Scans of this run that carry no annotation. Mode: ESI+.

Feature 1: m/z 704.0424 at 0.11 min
602.0165 3
644.0098 100
645.0179 12

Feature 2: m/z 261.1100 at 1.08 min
143.1063 44
162.0799 50
181.0511 100
199.0612 53
217.0753 44
259.1124 55

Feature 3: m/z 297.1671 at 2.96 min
119.0834 4
152.0776 4
163.0743 5
185.0464 7
239.1270 11
295.1515 15
297.1665 100

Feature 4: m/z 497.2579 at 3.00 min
137.0585 4
233.0669 4
281.1343 4
283.1514 10
437.2380 4
453.2010 12
479.2472 51
480.2483 9
495.2390 4
497.2572 100

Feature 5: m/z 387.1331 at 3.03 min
153.0170 4
177.0236 5
195.0331 31
196.0349 5
213.0427 99
214.0458 5
231.0533 100
232.0568 7
249.0635 55
385.2192 5

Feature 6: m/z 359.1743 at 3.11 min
161.0571 6
167.0697 7
181.0553 35
197.0468 14
199.0641 100
215.0575 16
217.0754 96
218.0779 12
235.0851 70
253.1026 6

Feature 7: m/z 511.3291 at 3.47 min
167.0722 7
181.0496 20
265.1426 8
266.1497 6
267.1584 100
268.1608 13
275.1291 6
281.1368 5
325.0914 8
509.2654 40

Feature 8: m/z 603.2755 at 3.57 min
227.0605 33
245.0720 51
246.0744 5
263.0818 48
264.0863 5
307.1542 6
415.1676 100
416.1707 18
417.1768 4
433.1818 6

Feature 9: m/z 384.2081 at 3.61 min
89.0611 2
107.0494 5
189.0453 3
207.0565 2
225.1134 2
233.0737 2
365.1984 4
381.1940 2
381.7079 3
384.2084 100

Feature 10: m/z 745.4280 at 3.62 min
265.1423 2
266.1476 1
267.1602 1
501.2150 8
502.2205 2
745.4285 100

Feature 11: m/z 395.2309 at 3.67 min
89.0611 100
131.0706 9
133.0876 83
137.0640 11
144.0795 30
177.1117 49
187.1115 12
217.1077 17
333.1667 10
393.1931 29

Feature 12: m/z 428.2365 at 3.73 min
105.0350 11
160.9953 5
217.0821 4
217.1085 4
230.0739 11
232.0748 5
233.0811 9
267.0559 5
285.0683 3
428.2356 100

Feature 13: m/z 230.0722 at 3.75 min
77.0398 14
100.9925 13
105.0342 91
117.0019 10
145.0183 12
149.0608 34
160.9924 100
179.0031 86
197.0136 68
215.0249 37

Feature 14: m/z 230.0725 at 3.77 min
77.0399 6
105.0341 100
117.0024 9
149.0605 31
160.9929 75
161.9935 8
179.0026 67
184.0064 8
197.0143 48
215.0248 35

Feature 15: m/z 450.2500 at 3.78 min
89.0619 2
133.0857 1
177.1152 1
233.0780 2
239.1293 1
277.0988 1
447.2430 3
447.7436 2
448.2440 1
450.2496 100

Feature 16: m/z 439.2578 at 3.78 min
89.0593 4
133.0872 11
144.0742 2
177.1142 5
233.0807 100
234.0874 3
436.2356 2
437.2542 9

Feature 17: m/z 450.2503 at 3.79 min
133.0865 3
211.0654 2
233.0776 3
247.0906 2
249.1488 4
433.2287 3
433.2711 3
447.2384 3
448.2290 2
450.2490 100

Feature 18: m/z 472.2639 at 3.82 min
133.0862 1
177.1136 1
233.0816 3
261.1111 2
263.1282 4
265.1446 2
267.1222 1
469.2630 3
469.7590 2
472.2630 100

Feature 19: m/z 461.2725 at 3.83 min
89.0605 36
133.0873 39
134.0888 6
144.0794 12
177.1139 18
233.0819 27
234.0844 10
249.1486 10
251.1646 100
252.1692 23

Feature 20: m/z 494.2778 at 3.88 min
89.0601 1
133.0880 1
233.0751 1
249.1475 3
267.1574 1
281.1441 1
491.2678 4
491.7732 2
492.2737 1
494.2777 100

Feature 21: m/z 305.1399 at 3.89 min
156.0776 8
160.9911 26
179.0031 23
197.0135 12
215.0278 11
303.1262 8
305.1393 100

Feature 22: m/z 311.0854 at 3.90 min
92.0505 20
108.0454 43
154.0628 11
156.0130 38
156.0784 100
157.0808 7
173.0600 8
218.0255 8
245.1062 11
311.0845 14

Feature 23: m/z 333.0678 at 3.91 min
155.0375 9
155.1134 9
173.0486 18
177.0526 12
179.0005 12
181.0527 17
191.0625 9
197.0196 13
215.0273 9
333.0672 100

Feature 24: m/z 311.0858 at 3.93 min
92.0507 23
108.0456 54
141.0538 10
154.0621 10
155.0718 9
156.0135 40
156.0785 100
173.0601 11
309.1705 36
311.0843 12

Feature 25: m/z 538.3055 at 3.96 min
89.0596 1
144.0802 1
477.2515 1
535.2925 1
535.7980 1
538.3060 100

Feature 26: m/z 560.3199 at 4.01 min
133.0874 1
233.0800 1
337.1073 1
347.1911 2
349.1671 2
349.2051 2
351.2259 2
557.3117 3
557.8096 2
560.3200 100

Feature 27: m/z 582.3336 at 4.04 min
89.0607 1
133.0857 1
144.0801 1
523.2578 1
579.3318 2
580.3240 1
582.3337 100

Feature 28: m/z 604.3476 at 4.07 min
601.3398 2
601.8399 1
604.3465 100

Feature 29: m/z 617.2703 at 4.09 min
133.0883 3
393.9775 5
413.9842 3
415.9861 3
455.9948 5
476.0053 4
478.0002 9
540.0172 16
558.0276 7
617.2698 100

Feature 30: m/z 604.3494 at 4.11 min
89.0615 50
102.0688 20
124.0818 8
133.0878 73
146.0968 12
155.1029 8
177.1172 8
221.1410 6
349.2038 14
604.3489 100

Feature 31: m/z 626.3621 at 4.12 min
349.2021 2
479.0043 3
541.0201 8
542.0189 3
559.0333 2
622.0401 2
623.0445 65
623.3557 2
624.0468 20
626.3624 100

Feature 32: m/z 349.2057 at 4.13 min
99.0452 3
147.0796 5
153.0960 4
245.1209 4
291.1681 4
333.2096 6
347.1886 16
349.2054 100

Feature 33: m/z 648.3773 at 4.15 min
133.0877 1
233.0819 1
323.1916 1
337.1114 2
349.1698 2
349.2051 1
351.2208 1
645.3698 2
646.3655 1
648.3766 100

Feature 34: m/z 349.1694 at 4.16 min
67.0559 11
133.1020 10
149.0605 10
207.1074 9
239.0990 8
333.2131 13
347.1880 33
349.1711 100

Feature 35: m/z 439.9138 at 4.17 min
89.0606 10
102.0704 9
133.0867 17
195.1008 7
233.0827 43
234.0799 7
249.1144 7
419.2469 9
437.2582 100
438.2628 43

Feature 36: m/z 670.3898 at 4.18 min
89.0613 1
133.0896 1
155.1090 1
323.1920 1
333.1758 1
351.2288 1
363.1861 1
567.3188 1
667.3785 2
670.3875 100

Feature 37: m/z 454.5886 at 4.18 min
125.0999 26
199.1020 29
230.0592 47
249.1497 50
251.0831 45
336.1563 26
451.2752 96
452.2420 80
452.2842 100
452.9137 56

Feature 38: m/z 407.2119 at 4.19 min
147.0815 6
233.1198 16
251.1304 100
252.1320 15
265.1470 8
293.1404 25
389.2057 9
405.1984 18
405.2319 16
407.2126 77

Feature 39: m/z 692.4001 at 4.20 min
89.0610 1
133.0854 1
144.0791 2
349.2070 1
351.2198 3
405.1941 1
485.2247 3
689.3787 1
689.8969 1
692.4000 100

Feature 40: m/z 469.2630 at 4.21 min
149.0635 13
251.0860 9
251.1348 9
261.1155 17
277.1099 8
351.1750 17
449.2584 10
466.2849 8
467.2661 100
469.2643 41

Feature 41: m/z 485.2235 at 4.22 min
131.0881 12
140.0668 17
233.0801 36
261.1119 12
277.1421 14
482.2675 36
483.2957 23
485.2241 100

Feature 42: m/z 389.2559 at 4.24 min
163.0787 2
217.0833 46
218.0844 5
229.0764 1
235.0948 2
247.0905 2
333.1706 6
375.2136 1
387.2441 2
389.2563 100

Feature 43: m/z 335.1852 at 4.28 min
125.0951 1
173.0484 1
179.0042 1
317.1724 1
333.1270 1
333.1707 2
335.1859 100

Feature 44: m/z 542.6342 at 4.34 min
89.0615 9
133.0888 11
137.0618 7
153.0882 7
215.1280 8
233.0785 12
335.1821 23
540.6271 7
540.9589 14
542.6336 100

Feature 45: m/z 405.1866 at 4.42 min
123.0808 16
125.0591 8
125.0960 18
171.1013 11
199.0971 14
227.1252 8
307.1507 7
403.1629 10
403.2107 19
405.1871 100

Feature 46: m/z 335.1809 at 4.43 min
139.1088 3
151.0703 3
249.1440 3
255.0970 3
275.1223 3
277.1745 6
317.1711 3
333.1657 11
333.1965 6
335.1805 100

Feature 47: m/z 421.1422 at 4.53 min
147.0397 4
157.0825 7
195.0975 4
261.1097 6
305.0924 5
349.1904 4
403.2416 5
419.2367 46
421.1420 100

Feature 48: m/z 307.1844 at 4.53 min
109.0630 4
119.0825 7
290.2061 4
305.1695 11
307.1836 100

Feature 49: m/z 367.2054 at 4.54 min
105.0336 8
109.0978 8
179.0014 14
197.0074 13
258.0941 14
296.0893 7
307.1835 6
365.1899 24
365.2198 27
367.2033 100

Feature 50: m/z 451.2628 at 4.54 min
105.0313 11
107.0836 7
160.9891 7
163.0728 10
261.1033 10
335.1786 25
433.2508 15
448.2396 8
449.2450 44
451.2609 100

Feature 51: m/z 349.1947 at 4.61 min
105.0330 2
125.0927 1
233.1052 1
251.1198 1
347.1794 4
349.1935 100

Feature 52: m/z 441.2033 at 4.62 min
105.0330 4
160.9861 4
193.1203 4
197.0069 4
197.0773 4
261.1064 14
295.0877 5
299.1539 4
439.2242 6
441.2030 100

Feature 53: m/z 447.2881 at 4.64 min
160.9871 3
163.0711 11
165.0909 3
197.0081 3
239.1241 2
261.1062 7
309.1628 3
335.1794 3
393.2183 4
447.2882 100

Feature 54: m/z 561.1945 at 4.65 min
160.9883 16
178.9990 16
197.0089 18
261.1055 22
277.0701 20
295.0814 46
313.0909 28
323.0759 100
324.0788 18
341.0855 37

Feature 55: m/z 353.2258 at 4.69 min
160.9898 1
195.0976 2
211.0610 2
229.0662 2
251.0939 2
269.1018 2
334.1730 2
335.2206 2
351.2072 13
353.2255 100

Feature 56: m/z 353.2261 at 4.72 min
123.0749 5
221.1170 6
245.0674 5
351.2095 52
353.2235 100

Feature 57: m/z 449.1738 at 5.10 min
105.0312 3
229.0650 4
233.0755 5
261.1029 3
333.0901 19
334.0913 5
349.1927 3
447.2307 11
447.2690 8
449.1727 100

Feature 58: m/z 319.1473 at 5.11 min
197.1106 19
245.0736 2
261.1031 4
317.1709 2
319.1468 100

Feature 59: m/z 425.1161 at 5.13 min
95.0848 5
105.0323 16
121.0981 9
125.0953 9
163.0729 15
233.0762 8
423.1948 8
423.2329 10
423.2727 9
425.1155 100

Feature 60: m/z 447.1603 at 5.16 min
89.0580 3
105.0309 19
149.0210 30
149.0573 100
150.0237 3
150.0612 13
193.0457 3
193.0831 4
327.1354 10
445.3073 4

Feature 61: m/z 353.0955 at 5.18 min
117.0662 2
119.0847 3
123.0779 2
129.0665 3
160.9857 2
209.1328 2
249.1437 3
317.1761 3
351.2095 48
353.0959 100

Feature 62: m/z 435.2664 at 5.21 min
169.0829 1
178.9977 2
317.1612 1
320.1848 2
335.1744 4
336.1825 1
417.2556 3
433.2100 6
433.2498 22
435.2667 100

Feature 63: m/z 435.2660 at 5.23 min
125.0934 2
149.0565 4
335.1766 3
417.2196 2
417.2534 2
418.2598 2
432.2555 3
433.2158 6
433.2500 21
435.2657 100

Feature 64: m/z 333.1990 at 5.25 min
95.0840 3
105.0321 23
121.0259 40
149.0570 97
150.0630 8
165.0522 100
166.0550 16
195.0931 3
331.1456 5
333.1998 12

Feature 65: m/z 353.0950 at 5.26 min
95.0826 3
119.0826 3
121.0253 3
165.0524 3
176.9845 4
179.0011 3
179.0984 3
267.0499 2
351.2083 19
353.0947 100

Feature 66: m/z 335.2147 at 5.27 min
93.0650 6
105.0321 8
119.0837 6
121.0258 10
155.1020 10
167.0580 9
173.1146 8
317.2061 12
333.2045 7
335.2150 100

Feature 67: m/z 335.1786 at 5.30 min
333.2025 6
335.1792 100

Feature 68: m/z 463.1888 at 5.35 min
233.0768 4
234.0786 1
271.1116 1
306.0562 1
341.1594 1
347.1074 14
348.1145 4
461.2109 1
461.2539 3
463.1883 100

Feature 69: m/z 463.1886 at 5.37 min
135.0762 1
233.0736 6
234.0751 1
271.1147 1
347.1054 28
348.1092 4
461.2100 2
461.2437 3
461.3251 1
463.1878 100

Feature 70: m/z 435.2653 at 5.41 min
105.0324 6
123.0396 4
279.1569 5
291.1573 7
319.1931 4
355.2061 7
378.2232 5
381.0916 5
433.2503 99
435.2641 100

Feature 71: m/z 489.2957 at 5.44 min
109.1013 3
155.1014 3
191.1034 3
199.0299 2
269.1351 3
345.2052 2
429.2818 3
487.2660 8
487.3081 8
489.2959 100

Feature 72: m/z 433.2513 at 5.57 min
317.1678 9
361.2316 8
417.2593 10
431.2397 24
433.2510 100

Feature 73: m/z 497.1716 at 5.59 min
233.0769 5
261.1071 10
277.0634 7
381.0906 5
437.1816 3
451.2308 3
494.2801 4
495.1875 4
495.2839 5
497.1719 100

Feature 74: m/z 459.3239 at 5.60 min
135.1132 2
137.1296 2
275.1559 6
457.2537 6
457.3070 23
459.3232 100

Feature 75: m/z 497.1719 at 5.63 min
109.0615 4
163.1085 6
233.0741 7
237.1475 5
261.1069 10
277.0686 5
381.0898 7
495.2553 7
495.2877 8
497.1709 100

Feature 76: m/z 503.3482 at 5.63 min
111.1177 4
179.0007 3
233.0798 4
251.1191 3
261.1067 9
335.1780 3
501.2363 8
501.2780 8
501.3312 20
503.3480 100

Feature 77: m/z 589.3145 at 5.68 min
125.0968 32
189.1078 32
213.1086 74
227.1229 100
233.0779 27
261.1068 47
379.1112 69
381.1289 46
587.3151 55
589.3090 54

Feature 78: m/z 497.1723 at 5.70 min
157.0797 1
233.0751 38
234.0775 5
261.1075 1
305.0935 2
381.0894 29
382.0932 5
383.0962 1
497.1719 100

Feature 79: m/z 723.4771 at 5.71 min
359.2137 3
365.0958 66
366.0996 17
379.1104 4
721.4672 16
723.4773 100

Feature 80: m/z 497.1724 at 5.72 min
129.0502 10
233.0752 29
234.0803 4
261.1071 2
277.0638 25
278.0672 3
375.1344 2
381.0896 19
382.0922 4
497.1718 100

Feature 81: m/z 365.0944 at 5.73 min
81.0692 3
125.0645 4
125.0924 3
363.2052 5
365.0946 100

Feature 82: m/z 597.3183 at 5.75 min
183.0968 4
211.0899 6
227.1199 6
387.2348 7
409.2154 29
410.2194 6
437.2066 9
594.3491 4
595.3347 20
597.3174 100

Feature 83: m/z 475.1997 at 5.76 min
161.0335 35
163.0732 54
223.0890 25
257.0963 33
355.1626 100
415.1819 87
416.1847 33
473.2440 25
473.2874 36
475.2055 90

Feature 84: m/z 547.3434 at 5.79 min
133.0981 1
233.0761 1
261.1051 2
337.2387 2
345.1966 1
347.2134 2
487.3056 2
545.3042 6
545.3487 15
547.3409 100

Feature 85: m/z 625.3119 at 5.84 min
211.0906 4
437.2086 10
455.9800 3
477.9832 5
539.9985 12
541.0029 3
558.0080 4
622.0213 100
623.0247 28
625.3116 32

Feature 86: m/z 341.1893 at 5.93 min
105.0315 4
269.1324 14
285.1237 21
341.1884 100

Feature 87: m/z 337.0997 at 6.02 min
105.0318 13
106.0350 3
149.0561 7
150.0609 2
160.9876 4
161.9917 1
178.9982 4
197.0087 3
215.0169 2
337.0990 100

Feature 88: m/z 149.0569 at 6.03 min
77.0373 27
95.0469 8
105.0316 100
106.0347 8
149.0569 21

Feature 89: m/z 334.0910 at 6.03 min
105.0313 67
106.0345 5
149.0568 100
150.0603 9
160.9882 26
178.9984 24
197.0087 20
215.0189 11
249.0383 4
267.0498 4

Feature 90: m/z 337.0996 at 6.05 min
105.0310 29
106.0345 8
149.0565 14
150.0605 4
160.9876 8
178.9984 6
180.0021 3
197.0087 8
215.0192 5
337.0987 100

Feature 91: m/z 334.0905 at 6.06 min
105.0313 67
106.0347 5
149.0567 100
150.0598 11
160.9879 26
178.9981 21
197.0086 19
215.0182 12
249.0398 4
267.0492 5

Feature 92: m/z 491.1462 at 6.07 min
105.0312 63
149.0568 93
160.9879 14
178.9983 12
267.0497 11
334.0904 100
335.0937 11
371.0743 23
475.0995 53
476.1029 15

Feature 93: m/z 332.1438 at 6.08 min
77.0370 4
105.0311 66
106.0343 3
149.0567 100
150.0601 8
160.9880 27
178.9983 25
197.0087 21
215.0189 13
267.0486 5

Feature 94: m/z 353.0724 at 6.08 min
105.0318 88
149.0573 100
150.0596 14
160.9881 40
178.9978 22
197.0087 35
267.0462 14
293.0640 14
311.0769 12
351.2094 17

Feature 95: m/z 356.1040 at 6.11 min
105.0312 28
149.0563 100
150.0579 3
160.9863 4
178.9955 4
319.1877 5
337.2001 22
338.2031 5

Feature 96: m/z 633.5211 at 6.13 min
149.0567 97
263.2312 14
281.2401 24
299.2532 18
317.1304 24
319.1852 10
319.2205 15
321.1927 9
337.0991 100
338.1029 17

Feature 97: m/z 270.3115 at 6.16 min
95.0865 1
102.1255 5
105.0308 2
114.1255 1
149.0577 3
150.0612 1
184.2014 3
186.2181 35
187.2224 2
270.3114 100

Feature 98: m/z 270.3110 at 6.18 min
85.1009 1
102.1245 3
105.0314 2
149.0563 3
150.0617 1
184.2035 3
186.2187 30
187.2209 3
270.3107 100

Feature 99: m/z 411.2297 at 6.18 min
133.0619 3
161.0903 4
411.2300 100

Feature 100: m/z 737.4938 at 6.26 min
494.2303 1
554.2604 1
674.2861 2
675.2782 1
734.3114 4
735.3160 2
735.4231 1
735.4728 1
737.4921 100

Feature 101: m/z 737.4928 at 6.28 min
337.0952 1
495.2350 1
554.2480 1
614.2737 1
673.2858 1
674.2872 2
734.3148 3
735.3047 1
735.4717 1
737.4927 100

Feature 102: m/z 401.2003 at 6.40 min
149.0558 5
178.9990 5
271.0659 8
289.0792 10
293.1783 4
311.1860 3
345.1363 50
346.1438 11
401.2001 100

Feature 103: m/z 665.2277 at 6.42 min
133.0839 5
337.0995 85
338.1039 17
351.1143 100
352.1171 19
353.1228 5
357.1359 9
661.8766 6
662.1248 7
663.4194 73

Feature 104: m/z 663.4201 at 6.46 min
89.0591 2
337.0978 2
338.1003 3
345.1744 7
346.1769 7
660.4343 2
661.3828 9
661.6228 4
661.8813 3
663.4183 100

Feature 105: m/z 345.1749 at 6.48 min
105.0308 6
133.1018 1
158.9771 3
163.0719 3
215.0399 9
233.0513 12
289.1125 41
290.1160 6
345.1736 100

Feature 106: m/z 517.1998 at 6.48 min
105.0312 13
113.0574 3
149.0567 100
150.0595 11
193.0831 5

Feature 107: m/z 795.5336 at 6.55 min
265.0939 1
337.1027 1
792.3967 1
792.4540 1
793.3591 1
793.4638 2
793.9662 1
795.5336 100

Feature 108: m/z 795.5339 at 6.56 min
792.4468 1
792.9641 1
793.4769 1
795.5339 100

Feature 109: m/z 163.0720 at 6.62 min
77.0367 30
78.0405 2
95.0471 11
105.0313 100
106.0350 8

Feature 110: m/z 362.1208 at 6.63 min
77.0369 3
105.0311 100
106.0345 8
160.9874 15
163.0724 38
164.0756 6
178.9980 17
197.0087 12
215.0182 10
341.0652 2

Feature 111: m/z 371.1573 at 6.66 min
121.1032 4
149.0572 7
371.1554 100

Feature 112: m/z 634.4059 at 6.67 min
142.0835 50
154.0826 100
172.0936 11
337.0993 13
365.1307 27
424.3370 14
436.3375 14
454.3465 35
455.3522 18
632.3646 10

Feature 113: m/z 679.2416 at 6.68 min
163.0725 10
337.0988 100
338.1032 18
365.1305 58
366.1321 13
371.1520 10
379.1103 15
676.3885 25
676.8904 18
677.3937 17

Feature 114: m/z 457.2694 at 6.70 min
136.9193 8
154.9290 10
172.9396 3
190.9482 3
333.1345 8
351.1470 7
369.1548 11
454.1846 13
455.1882 5
457.2691 100

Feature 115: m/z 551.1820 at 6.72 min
105.0311 13
149.0564 100
150.0595 11
193.0815 7
548.3739 2

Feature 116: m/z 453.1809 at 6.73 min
136.9178 9
154.9272 6
172.9402 5
331.1509 4
333.1366 4
351.1442 5
369.1576 11
383.1620 3
387.1655 3
453.1804 100

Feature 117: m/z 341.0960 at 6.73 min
95.0457 4
105.0314 100
106.0345 6
133.0631 6
142.9354 17
149.0565 9
163.0715 70
164.0769 7
339.1511 5
339.2425 7

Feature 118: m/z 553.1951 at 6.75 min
89.0575 3
105.0312 6
106.0474 5
149.0562 20
193.0828 4
333.0895 12
334.0876 4
550.3231 3
551.3107 3
553.1947 100

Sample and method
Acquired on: maXis
Sample: run type: blank; method: C18 RP-UHPLC, positive, Bruker maXis Impact
Dataset: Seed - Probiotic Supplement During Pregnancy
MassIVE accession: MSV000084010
